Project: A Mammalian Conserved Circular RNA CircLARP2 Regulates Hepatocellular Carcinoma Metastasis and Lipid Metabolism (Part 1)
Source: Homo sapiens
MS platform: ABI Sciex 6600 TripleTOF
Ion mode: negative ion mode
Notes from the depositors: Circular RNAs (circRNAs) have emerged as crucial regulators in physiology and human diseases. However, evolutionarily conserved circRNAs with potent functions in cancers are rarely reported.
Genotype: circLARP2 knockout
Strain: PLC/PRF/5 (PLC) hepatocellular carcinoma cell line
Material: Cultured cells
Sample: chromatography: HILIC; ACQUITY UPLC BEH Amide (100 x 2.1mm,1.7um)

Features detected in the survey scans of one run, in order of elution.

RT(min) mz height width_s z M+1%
2.91 371.9023 1.8e5 11 - -
2.91 264.9354 1.8e5 15 - -
2.91 328.9049 1.5e5 14 - -
2.91 303.9145 1.5e5 9 - -
2.91 239.9036 1.4e5 12 - -
2.91 328.2334 1.4e5 8 - -
2.91 400.9104 1.2e5 18 - -
2.91 322.8879 1.2e5 12 3 70
2.91 629.1114 1.0e5 4 - -
2.91 418.8962 1.0e5 15 - -
2.92 508.8779 6.4e5 24 - -
2.92 256.9559 6.2e5 8 - -
2.92 230.9563 5.3e5 8 - -
2.92 576.8655 4.6e5 15 - -
2.92 534.3220 4.5e5 7 1 29
2.92 280.2655 4.2e5 7 1 24
2.92 311.1698 3.8e5 12 1 17
2.92 271.2288 3.5e5 16 1 24
2.92 325.1855 3.4e5 12 1 23
2.92 249.9787 3.3e5 7 - -
2.92 456.8633 3.1e5 14 - -
2.92 434.8733 2.2e5 18 - -
2.92 285.9096 2.2e5 8 - -
2.92 650.8705 2.2e5 12 - -
2.92 332.9233 2.0e5 15 - -
2.92 365.8856 2.0e5 11 - -
2.92 638.8363 1.8e5 15 - -
2.92 262.9381 1.6e5 15 - -
2.92 439.8899 1.4e5 8 - -
2.92 717.5215 1.4e5 9 1 35
2.92 311.2028 1.3e5 14 - -
2.92 207.9313 1.3e5 8 - -
2.92 210.9499 1.2e5 11 - -
2.92 233.9312 1.2e5 12 - -
2.92 221.1551 1.2e5 13 - -
2.92 246.9371 1.1e5 14 - -
2.92 468.8988 1.1e5 17 - -
2.92 384.8867 1.1e5 15 - -
2.92 226.9184 1.1e5 13 - -
2.92 433.8731 1.1e5 11 - -
2.92 660.8274 1.0e5 17 - -
2.94 506.3270 1.0e6 8 1 26
2.94 372.9028 1.0e6 14 1 7
2.94 440.8903 9.4e5 15 1 9
2.94 203.0603 7.3e5 14 1 9
2.94 288.9375 6.8e5 15 1 17
2.94 514.8950 6.7e5 15 1 9
2.94 326.9049 5.7e5 15 - -
2.94 226.9664 5.0e5 14 1 15
2.94 388.8753 3.2e5 14 - -
2.94 644.8534 3.0e5 23 - -
2.94 414.8912 2.8e5 31 - -
2.94 462.8806 2.7e5 14 - -
2.94 401.0793 2.6e5 13 1 29
2.94 248.9101 2.2e5 14 - -
2.94 418.3004 2.2e5 8 - -
2.94 570.8484 2.1e5 15 - -
2.94 316.8884 1.9e5 15 - -
2.94 550.8664 1.9e5 33 - -
2.94 424.9129 1.9e5 19 - -
2.94 530.8683 1.7e5 30 - -
2.94 297.1539 1.5e5 11 - -
2.94 226.9279 1.4e5 13 - -
2.94 260.9170 1.4e5 13 - -
2.94 228.0647 1.2e5 16 - -
2.94 322.9151 1.1e5 15 - -
2.94 346.9035 1.1e5 18 - -
2.94 336.9429 1.1e5 15 - -
2.94 602.3100 1.1e5 7 - -
2.94 377.2735 1.1e5 5 - -
2.94 544.8493 1.1e5 19 - -
2.94 452.8745 1.0e5 12 - -
2.94 612.8367 1.0e5 33 - -
2.94 384.8755 1.0e5 24 - -
2.96 446.9074 1.1e6 14 1 11
2.96 265.1488 9.9e5 13 1 15
2.96 320.8874 6.4e5 13 - -
2.96 394.8924 5.6e5 24 - -
2.96 258.9169 4.8e5 11 - -
2.96 294.9544 3.5e5 14 1 18
2.96 339.2012 2.7e5 12 1 23
2.96 204.9569 2.4e5 24 - -
2.96 217.1125 2.3e5 13 - -
2.96 254.9180 2.3e5 17 - -
2.96 502.8612 2.1e5 16 - -
2.96 254.9268 2.0e5 14 - -
2.96 356.9250 1.9e5 18 - -
2.96 712.8410 1.6e5 9 - -
2.96 598.8564 1.5e5 13 - -
2.96 492.9007 1.5e5 19 - -
2.96 224.9388 1.3e5 9 - -
2.96 658.3921 1.3e5 9 - -
2.96 449.2714 1.2e5 6 - -
2.96 396.8925 1.2e5 18 - -
2.96 360.9146 1.1e5 9 - -
2.96 343.9960 1.0e5 12 - -
2.96 476.8618 1.0e5 15 - -
2.97 582.8827 3.7e5 16 - -
2.97 248.9007 2.8e5 14 - -
2.97 240.9114 2.1e5 9 - -
2.97 618.8541 1.8e5 28 - -
2.97 444.3168 1.6e5 11 - -
2.97 574.3145 1.5e5 9 1 52
2.97 592.8387 1.5e5 20 - -
2.97 722.4637 1.5e5 12 - -
2.97 308.9080 1.3e5 18 - -
2.97 301.2182 1.3e5 6 - -
2.97 393.2699 1.1e5 7 - -
2.97 416.8967 1.1e5 20 - -
2.97 588.8999 1.1e5 16 - -
2.99 474.1939 6.6e5 12 1 33
2.99 255.2336 5.6e5 7 1 19
2.99 403.2657 4.7e5 7 1 37
2.99 278.9158 3.6e5 15 - -
2.99 445.2405 3.2e5 7 - -
2.99 362.9423 2.4e5 16 1 23
2.99 419.2410 2.4e5 6 - -
2.99 389.1935 2.4e5 6 - -
2.99 542.1819 2.1e5 6 - -
2.99 220.1472 1.1e5 11 - -
2.99 419.3035 1.0e5 11 - -
3.01 383.1765 7.4e5 6 1 15
3.01 321.2058 7.4e5 6 1 16
3.01 401.2922 7.1e5 7 1 23
3.01 667.5357 4.7e5 7 1 43
3.01 451.1644 2.9e5 6 1 21
3.01 583.4964 2.0e5 4 - -
3.01 735.5230 1.2e5 6 - -
3.01 525.1688 1.1e5 7 - -
3.01 672.1400 1.1e5 7 - -
3.01 666.5389 1.1e5 6 - -
3.03 303.2340 8.3e5 6 1 25
3.03 519.1516 2.3e5 7 - -
3.03 391.2637 2.0e5 18 - -
3.03 587.1394 1.8e5 7 - -
3.03 457.1813 1.6e5 7 - -
3.03 478.3922 1.5e5 9 - -
3.03 513.1349 1.5e5 6 - -
3.03 352.9209 1.5e5 15 - -
3.03 748.4802 1.3e5 13 1 64
3.05 552.3692 1.0e6 11 1 30
3.05 435.2897 7.1e5 16 1 26
3.05 371.2217 3.5e5 6 - -
3.05 433.1923 3.2e5 8 - -
3.05 501.1801 1.7e5 7 - -
3.05 392.2669 1.5e5 7 - -
3.05 439.2094 1.3e5 4 - -
3.05 503.2775 1.2e5 12 - -
3.05 569.1675 1.2e5 8 - -
3.06 492.3479 4.1e5 11 1 30
3.06 692.4539 2.0e5 11 1 48
3.06 620.3952 1.3e5 10 1 37
3.08 620.3570 1.4e5 14 - -
3.14 467.2586 1.1e5 10 1 26
3.15 399.2702 4.1e5 11 1 24
3.19 365.2825 1.0e5 12 - -
3.21 342.2487 1.3e5 12 1 24
3.23 554.3852 1.9e5 11 1 28
3.24 560.3381 1.5e5 10 1 34
3.26 532.3415 1.3e5 11 1 31
3.28 433.3187 3.0e5 11 1 25
3.28 425.2861 1.3e5 11 1 30
3.32 532.3045 5.7e5 10 1 30
3.32 594.2752 1.6e5 10 1 37
3.32 668.2803 1.4e5 10 1 37
3.33 600.2923 2.3e5 10 1 29
3.33 662.2634 1.4e5 11 1 33
3.35 279.2340 1.3e5 9 1 27
3.42 490.3326 1.0e5 11 1 25
3.48 340.2872 4.4e5 9 1 26
3.60 411.2921 1.5e5 9 1 35
3.67 386.2750 2.5e5 10 1 23
3.67 377.2745 1.7e5 11 1 26
3.71 389.2731 1.1e5 10 - -
3.78 601.2817 2.7e5 10 - -
3.78 595.2648 2.5e5 10 1 32
3.78 669.2694 1.7e5 10 1 27
3.78 550.2844 1.6e5 11 1 33
3.78 368.3184 1.2e5 9 1 26
3.78 523.2651 1.1e5 11 1 37
3.80 533.2938 8.8e5 11 1 38
3.80 372.3133 2.0e5 10 1 26
3.80 663.2526 1.6e5 11 1 42
3.80 731.2400 1.3e5 11 1 35
3.80 362.2847 1.0e5 10 - -
3.85 566.8383 1.0e5 74 - -
3.87 413.2859 6.1e5 11 1 23
3.87 349.2529 2.1e5 10 1 23
3.87 359.2818 1.7e5 9 1 23
3.89 481.2739 1.5e5 12 1 32
3.89 635.5458 1.4e5 7 1 40
3.91 462.3282 1.5e5 10 1 23
3.94 356.2645 1.2e5 13 1 33
3.98 365.2535 1.9e5 9 1 24
3.98 596.3958 1.7e5 11 1 32
3.99 403.2658 3.1e5 9 1 31
4.03 385.2975 1.2e5 10 - -
4.05 375.2685 1.4e5 11 1 22
4.05 504.8677 1.1e5 74 - -
4.07 622.4115 1.3e5 19 - -
